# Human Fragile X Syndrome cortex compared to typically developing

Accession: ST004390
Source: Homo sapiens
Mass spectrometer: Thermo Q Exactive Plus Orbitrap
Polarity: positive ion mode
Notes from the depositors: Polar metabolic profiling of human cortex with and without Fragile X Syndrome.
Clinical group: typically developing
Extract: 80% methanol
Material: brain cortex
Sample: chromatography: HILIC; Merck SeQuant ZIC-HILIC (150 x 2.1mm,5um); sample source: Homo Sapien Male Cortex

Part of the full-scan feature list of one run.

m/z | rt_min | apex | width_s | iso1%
244.154 | 3.21 | 1.5e5 | 48 | -
145.097 | 3.21 | 1.3e5 | 30 | -
97.065 | 3.21 | 8.3e4 | 35 | -
109.076 | 3.21 | 8.0e4 | 48 | -
424.263 | 3.21 | 5.7e4 | 12 | -
175.131 | 3.21 | 5.3e4 | 20 | -
161.092 | 3.24 | 7.8e4 | 30 | -
404.142 | 3.24 | 6.5e4 | 16 | -
496.340 | 3.24 | 5.3e4 | 9 | -
254.160 | 3.24 | 4.5e4 | 17 | -
266.138 | 3.26 | 1.3e5 | 32 | -
284.961 | 3.26 | 8.7e4 | 67 | -
163.042 | 3.26 | 7.7e4 | 19 | -
232.169 | 3.26 | 6.7e4 | 20 | -
208.133 | 3.26 | 6.1e4 | 12 | -
278.248 | 3.26 | 5.3e4 | 23 | -
251.136 | 3.26 | 5.2e4 | 12 | -
162.055 | 3.26 | 4.8e4 | 10 | -
205.064 | 3.29 | 7.5e5 | 48 | 11
267.134 | 3.29 | 4.3e5 | 101 | -
558.560 | 3.29 | 3.3e5 | 19 | -
530.529 | 3.29 | 2.0e5 | 12 | -
142.123 | 3.29 | 1.8e5 | 89 | -
225.121 | 3.29 | 1.7e5 | 49 | -
124.112 | 3.29 | 1.1e5 | 71 | -
185.092 | 3.29 | 8.6e4 | 25 | -
731.604 | 3.29 | 6.6e4 | 38 | -
132.048 | 3.31 | 8.9e5 | 19 | -
176.038 | 3.31 | 7.7e5 | 56 | 8
119.086 | 3.31 | 4.4e5 | 10 | 14
85.011 | 3.31 | 3.2e5 | 27 | -
131.016 | 3.31 | 2.4e5 | 25 | -
150.038 | 3.31 | 2.0e5 | 23 | -
190.071 | 3.31 | 1.4e5 | 36 | -
192.138 | 3.31 | 1.4e5 | 62 | -
140.071 | 3.31 | 1.3e5 | 36 | -
254.131 | 3.31 | 1.1e5 | 32 | -
330.165 | 3.31 | 7.3e4 | 19 | -
193.122 | 3.31 | 6.9e4 | 56 | -
191.091 | 3.31 | 6.3e4 | 20 | -
118.091 | 3.31 | 5.4e4 | 26 | -
170.117 | 3.34 | 4.4e5 | 68 | 13
103.956 | 3.34 | 3.8e5 | 9 | -
99.044 | 3.34 | 2.9e5 | 19 | -
300.155 | 3.34 | 1.9e5 | 51 | -
71.050 | 3.34 | 1.9e5 | 19 | -
152.054 | 3.34 | 7.2e4 | 25 | -
236.095 | 3.34 | 5.7e4 | 19 | -
100.022 | 3.34 | 5.1e4 | 12 | -
290.074 | 3.34 | 4.6e4 | 12 | -
206.048 | 3.34 | 4.4e4 | 13 | -
182.081 | 3.34 | 4.3e4 | 14 | -
204.137 | 3.34 | 4.1e4 | 9 | -
102.038 | 3.36 | 2.9e5 | 25 | -
115.050 | 3.36 | 1.2e5 | 14 | -
934.509 | 3.36 | 7.5e4 | 41 | -
572.813 | 3.36 | 4.1e4 | 10 | -
278.038 | 3.38 | 1.4e5 | 10 | -
207.123 | 3.38 | 8.1e4 | 27 | -
148.060 | 3.38 | 6.6e4 | 25 | -
191.164 | 3.38 | 5.9e4 | 49 | -
217.107 | 3.38 | 5.2e4 | 17 | -
130.123 | 3.41 | 5.9e4 | 7 | -
352.198 | 3.41 | 5.1e4 | 10 | -
198.112 | 3.41 | 4.7e4 | 10 | -
226.082 | 3.41 | 4.6e4 | 13 | -
316.127 | 3.41 | 4.4e4 | 10 | -
281.149 | 3.46 | 3.6e5 | 58 | -
229.118 | 3.46 | 1.5e5 | 66 | -
204.087 | 3.46 | 1.3e5 | 30 | -
115.095 | 3.46 | 5.7e4 | 55 | -
298.128 | 3.46 | 5.6e4 | 7 | -
304.186 | 3.46 | 5.2e4 | 23 | -
548.290 | 3.46 | 4.7e4 | 9 | -
195.076 | 3.48 | 1.2e5 | 23 | -
375.187 | 3.48 | 6.9e4 | 29 | -
234.134 | 3.48 | 5.5e4 | 22 | -
200.038 | 3.48 | 5.4e4 | 22 | -
234.185 | 3.48 | 5.0e4 | 6 | -
116.062 | 3.50 | 5.2e4 | 26 | -
186.076 | 3.53 | 1.1e5 | 58 | -
154.123 | 3.53 | 1.0e5 | 35 | -
86.006 | 3.53 | 7.2e4 | 35 | -
428.275 | 3.55 | 7.3e4 | 49 | -
158.118 | 3.55 | 6.3e4 | 64 | -
195.088 | 3.55 | 4.8e4 | 14 | -
154.061 | 3.58 | 8.4e5 | 29 | 9
134.081 | 3.58 | 4.4e5 | 25 | -
106.087 | 3.58 | 2.9e5 | 25 | -
141.004 | 3.58 | 1.8e5 | 23 | -
366.213 | 3.58 | 1.5e5 | 69 | -
117.102 | 3.58 | 8.5e4 | 81 | -
187.144 | 3.58 | 8.4e4 | 62 | -
85.029 | 3.58 | 7.5e4 | 28 | -
285.334 | 3.58 | 5.2e4 | 16 | -
312.362 | 3.58 | 4.5e4 | 10 | -
103.956 | 3.60 | 8.0e5 | 6 | -
172.112 | 3.60 | 7.9e5 | 6 | -
279.093 | 3.60 | 6.7e5 | 9 | -
112.051 | 3.60 | 5.8e5 | 28 | -
114.128 | 3.60 | 4.7e5 | 6 | -
105.954 | 3.60 | 4.2e5 | 7 | -
183.186 | 3.60 | 4.1e5 | 6 | -
278.038 | 3.60 | 3.6e5 | 6 | -
250.051 | 3.60 | 3.5e5 | 33 | -
97.076 | 3.60 | 3.4e5 | 49 | -
228.232 | 3.60 | 3.1e5 | 68 | -
286.103 | 3.60 | 3.0e5 | 29 | -
115.087 | 3.60 | 3.0e5 | 7 | -
416.373 | 3.60 | 2.9e5 | 117 | -
435.167 | 3.60 | 2.8e5 | 7 | -
131.064 | 3.60 | 2.8e5 | 6 | -
292.300 | 3.60 | 2.8e5 | 6 | -
224.914 | 3.60 | 2.8e5 | 13 | -
226.913 | 3.60 | 2.8e5 | 10 | -
409.271 | 3.60 | 2.7e5 | 6 | -
444.404 | 3.60 | 2.5e5 | 6 | -
200.201 | 3.60 | 2.4e5 | 32 | -
137.107 | 3.60 | 2.3e5 | 7 | -
200.143 | 3.60 | 2.3e5 | 12 | -
198.128 | 3.60 | 2.2e5 | 6 | -
99.092 | 3.60 | 2.1e5 | 6 | -
264.268 | 3.60 | 2.1e5 | 9 | -
169.134 | 3.60 | 2.0e5 | 6 | -
121.040 | 3.60 | 1.7e5 | 28 | -
112.087 | 3.60 | 1.7e5 | 9 | -
124.087 | 3.60 | 1.7e5 | 78 | -
98.072 | 3.60 | 1.6e5 | 7 | -
182.190 | 3.60 | 1.5e5 | 10 | -
87.092 | 3.60 | 1.4e5 | 9 | -
191.085 | 3.60 | 1.4e5 | 20 | -
437.165 | 3.60 | 1.3e5 | 13 | -
144.138 | 3.60 | 1.3e5 | 103 | -
129.139 | 3.60 | 1.2e5 | 13 | -
129.048 | 3.60 | 1.2e5 | 46 | -
120.102 | 3.60 | 1.1e5 | 65 | -
122.097 | 3.60 | 1.1e5 | 17 | -
118.123 | 3.60 | 1.1e5 | 30 | -
188.107 | 3.60 | 1.1e5 | 17 | -
184.060 | 3.60 | 1.1e5 | 41 | -
202.123 | 3.60 | 1.1e5 | 13 | -
232.169 | 3.60 | 9.1e4 | 51 | -
369.428 | 3.60 | 8.1e4 | 35 | -
167.154 | 3.60 | 7.8e4 | 29 | -
393.297 | 3.60 | 7.8e4 | 14 | -
400.244 | 3.60 | 7.4e4 | 54 | -
137.071 | 3.60 | 7.4e4 | 16 | -
128.143 | 3.60 | 7.0e4 | 10 | -
105.074 | 3.60 | 6.7e4 | 53 | -
314.171 | 3.60 | 4.8e4 | 16 | -
558.561 | 3.63 | 8.6e5 | 6 | 55
194.085 | 3.63 | 7.0e5 | 36 | -
530.529 | 3.63 | 6.1e5 | 6 | 43
168.069 | 3.63 | 3.9e5 | 7 | -
576.571 | 3.63 | 3.0e5 | 7 | -
284.295 | 3.63 | 2.7e5 | 7 | -
126.055 | 3.63 | 9.8e4 | 49 | -
120.045 | 3.63 | 9.0e4 | 36 | -
109.032 | 3.63 | 8.5e4 | 13 | -
231.160 | 3.63 | 7.6e4 | 64 | -
163.075 | 3.63 | 5.8e4 | 45 | -
92.058 | 3.63 | 4.5e4 | 13 | -
206.117 | 3.63 | 4.3e4 | 14 | -
152.071 | 3.65 | 8.5e5 | 29 | -
276.196 | 3.65 | 4.2e5 | 84 | -
303.145 | 3.65 | 3.2e5 | 55 | -
378.149 | 3.65 | 1.1e5 | 28 | -
276.134 | 3.65 | 1.0e5 | 64 | -
232.137 | 3.65 | 9.6e4 | 45 | -
324.217 | 3.65 | 5.6e4 | 22 | -
138.091 | 3.65 | 5.4e4 | 14 | -
274.139 | 3.65 | 4.9e4 | 33 | -
160.097 | 3.67 | 2.1e5 | 54 | -
143.090 | 3.67 | 1.8e5 | 32 | -
273.070 | 3.67 | 1.8e5 | 35 | -
172.169 | 3.67 | 1.1e5 | 85 | -
189.132 | 3.67 | 5.2e4 | 9 | -
234.153 | 3.70 | 5.8e5 | 61 | -
119.086 | 3.70 | 4.7e5 | 6 | -
292.072 | 3.70 | 1.1e5 | 17 | -
194.048 | 3.70 | 1.0e5 | 41 | -
338.341 | 3.70 | 8.6e4 | 77 | -
210.112 | 3.70 | 5.0e4 | 12 | -
377.145 | 3.72 | 5.2e5 | 33 | -
240.102 | 3.72 | 2.8e5 | 25 | 21
184.081 | 3.72 | 2.0e5 | 150 | -
255.131 | 3.72 | 1.9e5 | 54 | -
153.074 | 3.72 | 8.5e4 | 22 | -
919.992 | 3.72 | 8.2e4 | 39 | -
304.149 | 3.72 | 7.4e4 | 41 | -
173.081 | 3.72 | 5.6e4 | 48 | -
558.560 | 3.75 | 5.4e5 | 6 | -
243.185 | 3.75 | 3.6e5 | 12 | -
183.186 | 3.75 | 3.3e5 | 16 | -
530.529 | 3.75 | 2.9e5 | 7 | -
292.300 | 3.75 | 2.3e5 | 6 | -
290.074 | 3.75 | 2.0e5 | 14 | -
229.170 | 3.75 | 1.9e5 | 22 | -
213.138 | 3.75 | 1.7e5 | 17 | -
133.076 | 3.75 | 1.6e5 | 20 | -
